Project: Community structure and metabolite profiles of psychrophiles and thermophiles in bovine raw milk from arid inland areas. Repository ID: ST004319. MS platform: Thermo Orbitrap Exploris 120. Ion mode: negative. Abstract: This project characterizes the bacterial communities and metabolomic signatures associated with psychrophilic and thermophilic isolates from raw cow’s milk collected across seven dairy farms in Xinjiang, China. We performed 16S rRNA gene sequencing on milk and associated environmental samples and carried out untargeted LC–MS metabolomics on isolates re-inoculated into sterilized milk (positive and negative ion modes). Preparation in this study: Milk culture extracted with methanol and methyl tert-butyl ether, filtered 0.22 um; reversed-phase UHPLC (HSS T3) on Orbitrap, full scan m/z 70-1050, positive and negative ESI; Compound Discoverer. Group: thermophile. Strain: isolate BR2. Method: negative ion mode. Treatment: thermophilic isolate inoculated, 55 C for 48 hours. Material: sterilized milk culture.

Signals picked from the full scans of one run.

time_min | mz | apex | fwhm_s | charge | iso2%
6.92 | 749.5324 | 2.0e5 | 36 | - | -
6.92 | 733.5048 | 3.8e5 | 21 | - | -
6.93 | 724.4864 | 3.1e5 | 25 | 2 | -
6.93 | 377.2418 | 2.8e5 | 19 | - | -
6.93 | 593.8759 | 2.5e5 | 17 | - | -
6.93 | 377.2492 | 2.1e5 | 1 | - | -
6.93 | 700.6111 | 1.9e5 | 27 | - | -
6.93 | 582.3816 | 1.9e5 | 16 | - | -
6.94 | 588.4324 | 2.2e6 | 2 | 1 | -
6.94 | 691.4598 | 4.5e5 | 18 | 1 | -
6.94 | 702.5173 | 3.0e5 | 25 | - | -
6.94 | 744.5561 | 2.0e5 | 12 | - | -
6.94 | 902.7126 | 1.9e5 | 9 | - | -
6.94 | 902.5258 | 1.9e5 | 4 | - | -
6.95 | 503.3971 | 1.0e6 | 5 | 1 | -
6.95 | 576.4768 | 1.9e5 | 15 | - | -
6.95 | 505.3946 | 4.7e6 | 2 | 1 | 4
6.95 | 395.2600 | 1.9e5 | 2 | - | -
6.95 | 118.9273 | 9.1e5 | 8 | - | -
6.95 | 734.5082 | 1.9e5 | 8 | - | -
6.95 | 503.3780 | 1.9e5 | 2 | - | -
6.96 | 699.5015 | 6.5e5 | 27 | 1 | -
6.96 | 860.6454 | 5.1e5 | 31 | - | -
6.96 | 873.6402 | 2.3e5 | 10 | - | -
6.96 | 628.4637 | 2.2e5 | 2 | - | -
6.96 | 616.4640 | 5.0e5 | 4 | - | -
6.96 | 759.5203 | 2.6e5 | 20 | - | -
6.96 | 730.9727 | 2.1e5 | 20 | - | -
6.96 | 583.1210 | 2.0e5 | 2 | - | -
6.96 | 294.1802 | 1.9e5 | 35 | - | -
6.97 | 375.2583 | 2.2e5 | 39 | - | -
6.97 | 696.4717 | 3.0e5 | 18 | - | -
6.97 | 886.6854 | 2.1e5 | 15 | - | -
6.97 | 727.6671 | 2.0e5 | 13 | - | -
6.97 | 776.5547 | 2.0e5 | 21 | - | -
6.98 | 604.4622 | 9.9e5 | 3 | 1 | -
6.98 | 337.1883 | 6.9e5 | 2 | 1 | -
6.98 | 291.1827 | 2.7e5 | 2 | - | -
6.98 | 380.2736 | 3.2e5 | 28 | - | -
6.98 | 600.4323 | 2.2e5 | 2 | - | -
